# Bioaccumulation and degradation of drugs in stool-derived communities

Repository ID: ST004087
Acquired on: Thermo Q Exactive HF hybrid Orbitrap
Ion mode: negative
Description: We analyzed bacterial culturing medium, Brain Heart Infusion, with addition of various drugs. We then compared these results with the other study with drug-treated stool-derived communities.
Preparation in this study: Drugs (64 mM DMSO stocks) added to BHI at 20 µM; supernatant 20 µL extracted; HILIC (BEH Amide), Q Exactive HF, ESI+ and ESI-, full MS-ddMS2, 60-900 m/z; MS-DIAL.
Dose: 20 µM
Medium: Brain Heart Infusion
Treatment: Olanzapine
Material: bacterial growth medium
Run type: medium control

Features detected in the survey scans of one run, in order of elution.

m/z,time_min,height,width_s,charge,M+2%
276.054,0.93,4.0e5,8,-,-
175.061,0.93,3.8e5,4,-,-
171.946,0.93,3.6e5,3,-,-
305.023,0.93,3.4e5,10,-,-
386.157,0.93,3.0e5,5,-,-
169.098,0.93,2.7e5,5,-,-
212.056,0.93,2.5e5,3,-,-
340.188,0.93,2.5e5,5,-,-
362.136,0.93,2.4e5,3,-,-
257.006,0.93,2.2e5,4,-,-
279.018,0.93,2.0e5,4,-,-
279.093,0.93,2.0e5,4,-,-
205.017,0.93,2.0e5,2,-,-
227.104,0.93,1.9e5,5,-,-
369.035,0.93,1.7e5,3,-,-
283.021,0.93,1.5e5,3,-,-
438.165,0.93,1.5e5,5,-,-
192.023,0.93,1.4e5,11,-,-
397.031,0.93,1.4e5,4,-,-
124.027,0.93,1.3e5,3,-,-
186.040,0.94,1.4e6,5,-,-
331.151,0.94,1.3e6,3,1,-
181.050,0.94,1.2e6,5,-,-
245.984,0.94,7.9e5,3,-,-
157.011,0.94,5.1e5,4,-,-
114.055,0.94,3.8e5,11,-,-
273.092,0.94,3.0e5,5,-,-
253.093,0.94,2.3e5,2,-,-
246.098,0.94,1.5e5,3,-,-
115.020,0.94,1.4e6,4,-,-
172.061,0.94,1.3e6,6,-,-
353.135,0.94,1.2e6,3,-,-
281.099,0.94,1.1e6,4,-,-
94.994,0.94,8.3e5,5,-,-
460.230,0.94,7.7e5,3,-,-
156.030,0.94,7.5e5,3,-,-
244.968,0.94,6.5e5,5,-,-
316.151,0.94,5.3e5,3,-,-
363.141,0.94,5.3e5,3,-,-
231.967,0.94,4.7e5,3,-,-
198.023,0.94,3.6e5,5,-,-
159.007,0.94,3.2e5,5,-,-
229.952,0.94,3.2e5,3,-,-
350.136,0.94,3.2e5,3,-,-
201.088,0.94,2.7e5,2,-,-
172.007,0.94,2.5e5,5,-,-
219.009,0.94,1.7e5,4,-,-
179.056,0.95,1.4e6,4,-,-
232.975,0.95,1.3e6,3,-,-
201.038,0.95,1.1e6,3,-,-
254.080,0.95,1.0e6,5,-,-
89.260,0.95,5.2e5,2,-,-
323.007,0.95,4.9e5,2,-,-
114.024,0.95,3.4e5,5,-,-
408.168,0.95,3.3e5,2,-,-
415.220,0.95,3.1e5,4,-,-
206.012,0.95,2.0e5,7,-,-
213.088,0.95,1.9e5,5,-,-
155.034,0.95,1.5e5,3,-,-
308.135,0.96,6.6e5,3,-,-
160.061,0.96,6.5e5,5,-,-
144.959,0.96,2.9e5,4,-,-
299.080,0.96,2.9e5,8,-,-
356.102,0.96,2.5e5,2,-,-
260.078,0.96,2.4e5,4,-,-
330.167,0.96,1.1e6,4,-,-
366.177,0.96,1.0e6,3,-,-
87.008,0.96,9.2e5,6,-,-
302.065,0.96,4.9e5,4,-,-
318.137,0.96,4.7e5,3,-,-
319.039,0.96,2.4e5,5,-,-
203.049,0.96,2.3e5,3,-,-
287.032,0.96,2.2e5,4,-,-
186.045,0.97,1.5e6,5,-,-
316.121,0.97,1.4e6,4,-,-
332.096,0.97,7.7e5,4,-,-
131.090,0.97,6.3e5,8,-,-
263.125,0.97,6.1e5,5,-,-
229.033,0.97,5.6e5,3,-,-
278.981,0.97,5.6e5,3,-,-
273.017,0.97,5.4e5,6,-,-
99.925,0.97,5.3e5,7,-,-
232.028,0.97,5.1e5,6,-,-
71.013,0.97,4.9e5,5,-,-
189.103,0.97,4.6e5,5,-,-
223.020,0.97,4.5e5,10,-,-
176.997,0.97,3.7e5,18,-,-
217.012,0.97,3.6e5,4,-,-
241.974,0.97,3.1e5,4,-,-
426.244,0.97,3.0e5,3,-,-
315.125,0.97,3.0e5,2,-,-
355.207,0.97,2.9e5,5,-,-
194.988,0.97,2.5e5,5,-,-
90.042,0.97,2.4e5,3,-,-
260.970,0.98,1.2e6,4,-,-
128.071,0.98,5.0e5,8,-,-
256.077,0.98,2.7e5,4,-,-
392.204,0.98,7.2e5,4,-,-
89.260,0.98,6.8e5,2,-,-
88.788,0.98,6.5e5,5,-,-
174.096,0.98,3.2e5,7,-,-
290.034,0.99,7.4e5,5,-,-
245.085,0.99,6.2e5,8,-,-
260.023,0.99,4.4e5,4,-,-
265.093,0.99,3.5e5,2,-,-
395.149,0.99,3.4e5,4,-,-
271.021,0.99,2.1e5,3,-,-
98.024,1.00,1.1e6,3,-,-
231.012,1.00,7.2e5,7,-,-
100.011,1.00,5.9e5,4,-,-
135.026,1.00,5.6e5,4,-,-
241.010,1.00,4.6e5,3,-,-
122.975,1.00,3.4e5,9,-,-
409.246,1.00,1.3e6,17,-,-
144.991,1.00,8.3e5,17,-,-
341.088,1.00,3.7e5,8,-,-
128.996,1.00,3.2e5,9,-,-
287.957,1.00,2.6e5,2,-,-
354.204,1.01,1.4e6,14,-,-
116.664,1.01,1.2e6,6,-,-
235.046,1.01,6.6e5,4,-,-
165.022,1.01,6.4e5,12,-,-
273.073,1.01,4.5e5,6,-,-
271.963,1.01,4.5e5,6,-,-
209.004,1.01,4.1e5,8,-,-
182.118,1.01,3.4e5,10,-,-
118.472,1.01,2.4e5,3,-,-
226.109,1.01,2.3e5,11,-,-
321.167,1.01,2.3e5,5,-,-
390.180,1.02,5.1e5,6,-,-
273.002,1.02,4.6e5,5,-,-
206.915,1.02,3.3e5,5,-,-
350.139,1.02,3.1e5,2,-,-
100.003,1.02,2.8e5,5,-,-
226.994,1.02,2.2e5,6,-,-
220.065,1.02,8.2e5,10,-,-
347.194,1.02,7.3e5,4,-,-
472.230,1.02,6.3e5,5,-,-
92.995,1.02,3.4e5,10,-,-
313.102,1.02,3.3e5,5,-,-
185.006,1.02,2.7e5,5,-,-
345.039,1.02,2.4e5,5,-,-
209.069,1.03,7.7e5,3,-,-
257.947,1.03,5.4e5,7,-,-
345.094,1.03,4.9e5,4,-,-
236.089,1.03,4.6e5,5,-,-
449.204,1.03,4.0e5,3,-,-
446.214,1.03,3.5e5,5,-,-
502.288,1.03,2.7e5,2,-,-
269.034,1.04,2.6e5,11,-,-
344.154,1.05,2.8e5,3,-,-
194.988,1.05,2.3e5,4,-,-
189.040,1.05,1.6e5,7,-,-
278.067,1.05,1.6e5,4,-,-
152.035,1.05,5.4e5,6,-,-
397.033,1.05,3.5e5,4,-,-
439.256,1.05,2.4e5,2,-,-
433.176,1.05,2.4e5,3,-,-
103.039,1.05,1.8e5,6,-,-
92.006,1.05,1.7e5,2,-,-
128.931,1.06,8.6e5,7,-,-
320.099,1.06,2.8e5,8,-,-
104.034,1.06,2.7e5,10,-,-
410.249,1.06,2.3e5,3,-,-
162.982,1.06,1.6e5,4,-,-
425.241,1.07,1.2e6,10,1,-
226.072,1.07,1.1e6,6,1,-
399.189,1.07,9.4e5,4,1,-
501.200,1.07,4.7e5,3,-,-
453.163,1.07,2.2e5,3,-,-
230.103,1.07,1.5e5,3,-,-
104.024,1.07,1.5e5,5,-,-
470.172,1.07,5.4e5,3,-,-
226.085,1.07,4.3e5,5,-,-
165.066,1.07,4.0e5,5,-,-
365.097,1.07,3.6e5,4,-,-
179.997,1.07,2.3e5,5,-,-
233.084,1.07,2.1e5,3,-,-
337.029,1.07,1.8e5,7,-,-
244.076,1.08,1.4e6,6,-,-
343.151,1.08,1.2e6,8,-,-
212.104,1.08,6.6e5,7,-,-
215.103,1.08,5.8e5,8,-,-
329.191,1.08,4.9e5,12,-,-
259.001,1.08,3.1e5,13,-,-
315.120,1.08,2.8e5,4,-,-
193.995,1.08,2.6e5,7,-,-
473.166,1.08,2.4e5,3,-,-
115.039,1.08,2.4e5,9,-,-
113.007,1.08,2.2e5,4,-,-
138.019,1.08,1.8e5,4,-,-
235.003,1.08,1.5e5,5,-,-
232.932,1.08,1.5e5,5,-,-
507.153,1.08,1.4e5,5,-,-
146.027,1.09,2.0e5,4,-,-
261.065,1.09,1.9e5,5,-,-
438.200,1.09,1.5e5,3,-,-
279.018,1.09,1.4e5,9,-,-
91.004,1.09,1.4e5,3,-,-
285.146,1.09,1.4e5,8,-,-
